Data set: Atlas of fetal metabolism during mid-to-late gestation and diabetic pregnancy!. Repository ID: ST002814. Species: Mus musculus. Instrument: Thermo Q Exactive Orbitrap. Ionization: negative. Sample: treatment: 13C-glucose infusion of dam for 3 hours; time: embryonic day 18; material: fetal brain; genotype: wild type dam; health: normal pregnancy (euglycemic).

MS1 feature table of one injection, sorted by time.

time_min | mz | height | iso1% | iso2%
10.67 | 265.4658 | 2.0e4 | - | -
10.67 | 190.9986 | 2.0e4 | - | -
10.67 | 580.9347 | 2.0e4 | - | -
10.67 | 230.9621 | 1.5e4 | - | -
10.67 | 542.8862 | 1.5e4 | - | -
10.67 | 180.5199 | 1.5e4 | - | -
10.67 | 158.9231 | 1.4e4 | - | -
10.67 | 289.9888 | 1.4e4 | - | -
10.67 | 486.9712 | 1.3e4 | - | -
10.67 | 392.9012 | 1.1e4 | - | -
10.67 | 114.9499 | 9.3e3 | - | -
10.67 | 251.1638 | 8.9e3 | - | -
10.72 | 112.0103 | 1.6e5 | - | -
10.72 | 294.9917 | 1.3e5 | 31 | -
10.72 | 130.0209 | 1.1e5 | - | -
10.72 | 113.0136 | 1.0e5 | - | -
10.72 | 212.9875 | 7.8e4 | - | -
10.72 | 176.0176 | 7.4e4 | - | -
10.72 | 526.9069 | 6.2e4 | 30 | -
10.72 | 131.0242 | 4.5e4 | - | -
10.72 | 372.9685 | 4.1e4 | - | -
10.72 | 520.9036 | 3.2e4 | - | -
10.72 | 293.9957 | 3.0e4 | - | -
10.72 | 114.0171 | 3.0e4 | - | -
10.72 | 493.9431 | 3.0e4 | - | -
10.72 | 177.0212 | 2.8e4 | - | -
10.72 | 214.9942 | 2.7e4 | - | -
10.72 | 610.0865 | 2.7e4 | - | -
10.72 | 300.9489 | 2.5e4 | - | -
10.72 | 522.9381 | 2.4e4 | - | -
10.72 | 214.0033 | 2.3e4 | - | -
10.72 | 252.9803 | 2.3e4 | - | -
10.72 | 88.0102 | 2.2e4 | - | -
10.72 | 213.9912 | 2.2e4 | - | -
10.72 | 220.5030 | 2.1e4 | - | -
10.72 | 213.0766 | 2.1e4 | - | -
10.72 | 323.0266 | 2.0e4 | - | -
10.72 | 169.0855 | 1.9e4 | - | -
10.72 | 247.0080 | 1.9e4 | - | -
10.72 | 539.9909 | 1.9e4 | - | -
10.72 | 561.9734 | 1.8e4 | - | -
10.72 | 298.0017 | 1.8e4 | - | -
10.72 | 310.9648 | 1.8e4 | - | -
10.72 | 217.0141 | 1.7e4 | - | -
10.72 | 373.9707 | 1.7e4 | - | -
10.72 | 246.9757 | 1.3e4 | - | -
10.72 | 374.9750 | 1.2e4 | - | -
10.72 | 273.4632 | 1.2e4 | - | -
10.78 | 366.0243 | 1.7e5 | 15 | 11
10.78 | 604.0663 | 9.5e4 | 50 | -
10.78 | 190.9889 | 9.1e4 | - | -
10.78 | 191.0271 | 8.6e4 | - | -
10.78 | 191.0108 | 8.3e4 | - | -
10.78 | 230.9981 | 7.6e4 | - | -
10.78 | 212.9999 | 6.5e4 | - | -
10.78 | 296.9984 | 4.7e4 | - | -
10.78 | 607.0759 | 3.7e4 | 42 | -
10.78 | 191.0297 | 3.5e4 | - | -
10.78 | 193.0338 | 3.4e4 | - | -
10.78 | 606.0729 | 3.3e4 | - | -
10.78 | 192.9957 | 3.1e4 | - | -
10.78 | 182.5079 | 3.1e4 | - | -
10.78 | 191.9927 | 2.9e4 | - | -
10.78 | 234.9822 | 2.7e4 | - | -
10.78 | 193.0153 | 2.7e4 | - | -
10.78 | 372.0443 | 2.4e4 | - | -
10.78 | 310.9766 | 2.3e4 | - | -
10.78 | 233.0050 | 2.3e4 | - | -
10.78 | 191.0322 | 2.2e4 | - | -
10.78 | 215.0071 | 2.1e4 | - | -
10.78 | 192.0289 | 2.1e4 | - | -
10.78 | 548.8908 | 1.4e4 | - | -
10.78 | 308.9766 | 1.1e4 | - | -
10.84 | 262.0554 | 1.2e5 | - | -
10.84 | 191.0251 | 3.2e4 | - | -
10.84 | 192.0127 | 3.0e4 | - | -
10.84 | 388.0062 | 2.3e4 | - | -
10.84 | 184.9510 | 2.1e4 | - | -
10.84 | 526.9242 | 1.7e4 | - | -
10.84 | 369.0345 | 1.3e4 | - | -
10.84 | 180.0650 | 1.2e4 | - | -
10.84 | 163.0597 | 1.2e4 | - | -
10.84 | 143.0107 | 1.2e4 | - | -
10.84 | 332.9586 | 1.1e4 | - | -
10.84 | 145.0852 | 9.6e3 | - | -
10.90 | 176.9343 | 2.9e4 | - | -
10.90 | 191.0536 | 1.5e4 | - | -
10.90 | 171.9989 | 1.4e4 | - | -
10.90 | 154.9637 | 1.4e4 | - | -
10.90 | 198.9160 | 1.4e4 | - | -
10.90 | 155.0696 | 8.5e3 | - | -
10.96 | 175.0231 | 1.7e5 | - | -
10.96 | 205.0336 | 1.2e5 | 11 | -
10.96 | 345.0069 | 1.2e5 | - | -
10.96 | 341.9968 | 8.8e4 | 32 | 24
10.96 | 404.1287 | 5.2e4 | - | -
10.96 | 182.9286 | 2.6e4 | - | -
10.96 | 244.0448 | 2.5e4 | - | -
10.96 | 436.9636 | 1.6e4 | - | -
10.96 | 361.9720 | 1.6e4 | - | -
10.96 | 480.9270 | 1.5e4 | - | -
10.96 | 169.4908 | 1.4e4 | - | -
10.96 | 170.4940 | 1.4e4 | - | -
10.96 | 362.9752 | 1.1e4 | - | -
10.96 | 398.9534 | 1.1e4 | - | -
10.96 | 134.9237 | 1.0e4 | - | -
10.96 | 363.9790 | 1.0e4 | - | -
10.96 | 126.0542 | 9.5e3 | - | -
11.01 | 251.4683 | 1.3e5 | 20 | -
11.01 | 249.1437 | 1.0e5 | - | -
11.01 | 118.9498 | 8.2e4 | - | -
11.01 | 503.9417 | 6.9e4 | - | -
11.01 | 94.9913 | 6.3e4 | - | -
11.01 | 525.0162 | 4.9e4 | - | -
11.01 | 128.0699 | 4.8e4 | - | -
11.01 | 187.1434 | 2.7e4 | - | -
11.01 | 180.9505 | 2.7e4 | - | -
11.01 | 264.9739 | 2.7e4 | - | -
11.01 | 260.4736 | 2.6e4 | - | -
11.01 | 238.9088 | 2.2e4 | - | -
11.01 | 252.9229 | 1.8e4 | - | -
11.01 | 366.9887 | 1.7e4 | - | -
11.01 | 260.8908 | 1.6e4 | - | -
11.01 | 525.9231 | 1.5e4 | - | -
11.01 | 161.9919 | 1.5e4 | - | -
11.07 | 189.1229 | 4.1e4 | - | -
11.07 | 152.9252 | 2.7e4 | - | -
11.07 | 286.0665 | 2.0e4 | - | -
11.07 | 503.9577 | 1.9e4 | - | -
11.07 | 326.0586 | 1.6e4 | - | -
11.07 | 338.0467 | 1.6e4 | - | -
11.07 | 184.9354 | 1.1e4 | - | -
11.07 | 521.9537 | 1.1e4 | - | -
11.07 | 242.1019 | 8.8e3 | - | -
11.12 | 304.0593 | 1.4e5 | 10 | -
11.12 | 370.0184 | 4.9e4 | - | -
11.12 | 248.0219 | 3.0e4 | - | -
11.12 | 231.5317 | 2.3e4 | - | -
11.12 | 259.9692 | 1.1e4 | - | -
11.12 | 204.0316 | 1.1e4 | - | -
11.12 | 152.5329 | 9.6e3 | - | -
11.18 | 462.0643 | 1.3e5 | 40 | 27
11.18 | 230.5282 | 6.9e4 | 44 | -
11.18 | 484.0462 | 2.4e4 | - | -
11.18 | 251.0397 | 2.2e4 | - | -
11.18 | 184.9883 | 1.6e4 | - | -
11.18 | 376.0976 | 1.2e4 | - | -
11.18 | 253.0849 | 9.0e3 | - | -
11.24 | 131.0808 | 1.2e5 | 9 | -
11.24 | 422.0853 | 8.9e4 | 24 | -
11.24 | 182.9298 | 2.7e4 | - | -
11.24 | 116.9811 | 2.1e4 | - | -
11.24 | 161.0072 | 1.8e4 | - | -
11.24 | 305.0462 | 1.4e4 | - | -
11.24 | 189.0714 | 1.2e4 | - | -
11.24 | 161.0916 | 9.6e3 | - | -
11.30 | 432.1235 | 3.7e4 | - | -
11.30 | 386.0315 | 1.6e4 | - | -
11.30 | 220.8981 | 1.4e4 | - | -
11.30 | 200.9403 | 1.1e4 | - | -
11.30 | 216.9141 | 8.8e3 | - | -
11.36 | 136.9603 | 4.7e4 | - | -
11.36 | 136.9478 | 3.9e4 | - | -
11.36 | 320.9763 | 3.5e4 | - | -
11.36 | 201.9845 | 1.1e4 | - | -
11.36 | 330.0377 | 9.8e3 | - | -
11.36 | 208.9331 | 9.7e3 | - | -
11.36 | 278.8888 | 8.8e3 | - | -
11.41 | 238.8685 | 1.9e5 | - | -
11.41 | 237.8697 | 1.8e5 | - | -
11.41 | 234.8706 | 1.6e5 | - | -
11.41 | 242.8713 | 1.1e5 | - | -
11.41 | 236.8688 | 1.0e5 | - | -
11.41 | 239.8699 | 9.9e4 | - | -
11.41 | 158.9422 | 8.3e4 | - | -
11.41 | 162.8916 | 5.9e4 | - | -
11.41 | 160.8908 | 4.3e4 | - | -
11.41 | 159.8921 | 3.8e4 | - | -
11.41 | 156.8931 | 3.4e4 | - | -
11.41 | 318.8463 | 3.2e4 | - | -
11.41 | 316.8456 | 2.7e4 | - | -
11.41 | 164.8937 | 2.6e4 | - | -
11.41 | 196.9271 | 2.4e4 | - | -
11.41 | 315.8467 | 2.3e4 | - | -
11.41 | 158.8912 | 2.2e4 | - | -
11.41 | 139.0052 | 2.1e4 | - | -
11.41 | 161.8922 | 2.0e4 | - | -
11.41 | 312.8474 | 1.9e4 | - | -
11.41 | 182.9794 | 1.7e4 | - | -
11.41 | 314.8458 | 1.4e4 | - | -
11.41 | 241.8687 | 1.3e4 | - | -
11.41 | 317.8465 | 1.2e4 | - | -
11.41 | 262.8513 | 9.1e3 | - | -
11.47 | 302.0501 | 6.7e4 | - | -
11.47 | 182.9364 | 5.9e4 | - | -
11.47 | 182.9868 | 5.8e4 | - | -
11.47 | 254.9898 | 1.6e4 | - | -
11.47 | 158.9742 | 1.5e4 | - | -
11.47 | 411.0875 | 1.5e4 | - | -
11.47 | 320.8486 | 1.3e4 | - | -
